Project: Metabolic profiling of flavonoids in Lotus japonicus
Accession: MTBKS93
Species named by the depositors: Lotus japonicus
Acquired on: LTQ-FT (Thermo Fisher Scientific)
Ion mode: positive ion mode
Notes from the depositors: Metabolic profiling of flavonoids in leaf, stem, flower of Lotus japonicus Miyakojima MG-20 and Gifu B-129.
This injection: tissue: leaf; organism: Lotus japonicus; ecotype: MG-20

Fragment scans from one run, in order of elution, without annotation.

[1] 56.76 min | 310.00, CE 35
175.00 8
176.99 6
196.98 6
202.01 12
203.98 18
208.07 6
209.15 8
244.08 41
245.09 20
246.08 72
247.05 18
266.94 7
267.97 71
268.97 15
281.35 22
282.03 100
283.07 13
293.21 7

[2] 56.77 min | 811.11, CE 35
308.34 4
438.03 17
439.12 3
666.00 12
679.80 52
680.49 49
681.49 5
722.60 17
727.83 9
736.31 100
737.08 95
737.96 9
781.39 4
788.12 38
789.03 6
793.58 10
794.58 5
801.77 10

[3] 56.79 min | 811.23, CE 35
308.33 4
438.04 11
538.27 6
666.08 14
666.91 5
680.07 72
680.84 13
681.49 7
722.56 17
728.01 5
736.33 100
737.02 99
737.93 11
788.10 26
789.03 9
793.03 10
793.82 7
801.79 10

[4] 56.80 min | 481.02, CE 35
438.12 40
439.38 20
440.10 100
440.99 11
455.66 5
456.76 4
457.57 12

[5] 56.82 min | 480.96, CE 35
438.08 7
438.99 11
439.99 100
441.05 14
456.73 4
457.56 13

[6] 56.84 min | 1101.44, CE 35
339.30 4
485.30 10
486.22 9
607.35 9
608.38 4
632.41 3
647.27 22
648.33 5
665.25 100
666.42 21
745.31 4
834.26 4
891.44 5
892.35 13
1043.34 35
1044.49 5
1083.49 22
1084.60 9

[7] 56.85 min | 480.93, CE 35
438.17 80
439.44 22
440.10 100
441.01 8
455.72 8
456.81 4
457.58 13

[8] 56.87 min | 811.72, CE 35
438.14 6
666.08 11
680.04 42
681.00 11
722.61 12
727.62 5
736.62 100
737.54 22
788.13 20
789.20 3
793.14 8
793.92 3
794.78 3
801.90 18

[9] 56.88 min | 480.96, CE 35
438.06 29
439.04 13
440.00 100
440.99 14
455.56 5
457.45 18

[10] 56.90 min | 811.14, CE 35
665.95 6
666.59 5
680.09 28
680.80 22
722.51 6
723.23 6
727.85 4
736.23 3
736.84 100
787.90 8
788.50 6
793.19 6
794.08 3

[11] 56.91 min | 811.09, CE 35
666.25 11
680.22 44
681.19 8
722.79 10
736.22 8
736.83 100
788.18 15
789.11 3
793.65 6

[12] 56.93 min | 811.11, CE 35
438.04 7
439.20 3
555.42 5
665.95 17
667.04 4
679.81 34
680.50 40
681.53 5
722.58 11
723.62 6
727.67 7
736.31 90
737.09 100
787.89 19
788.55 12
792.77 3
793.65 11
801.79 8

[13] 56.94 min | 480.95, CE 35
438.14 56
439.33 20
440.12 100
440.97 8
455.64 7
457.38 16

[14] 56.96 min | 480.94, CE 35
438.05 59
439.06 13
440.01 100
440.99 17
455.60 8
456.76 3
457.57 14

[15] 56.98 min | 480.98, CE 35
438.14 53
439.08 11
440.09 100
440.98 8
455.68 7
456.86 4
457.61 11

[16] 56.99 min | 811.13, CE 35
308.24 5
438.10 8
666.10 16
666.97 3
680.09 71
681.10 16
722.66 22
723.70 4
727.77 8
736.34 100
737.06 98
738.05 9
788.13 31
789.11 6
793.21 9
794.02 8
801.71 8

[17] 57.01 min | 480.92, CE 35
438.01 63
439.37 31
440.03 100
440.97 20
455.59 10
456.90 7
457.57 15
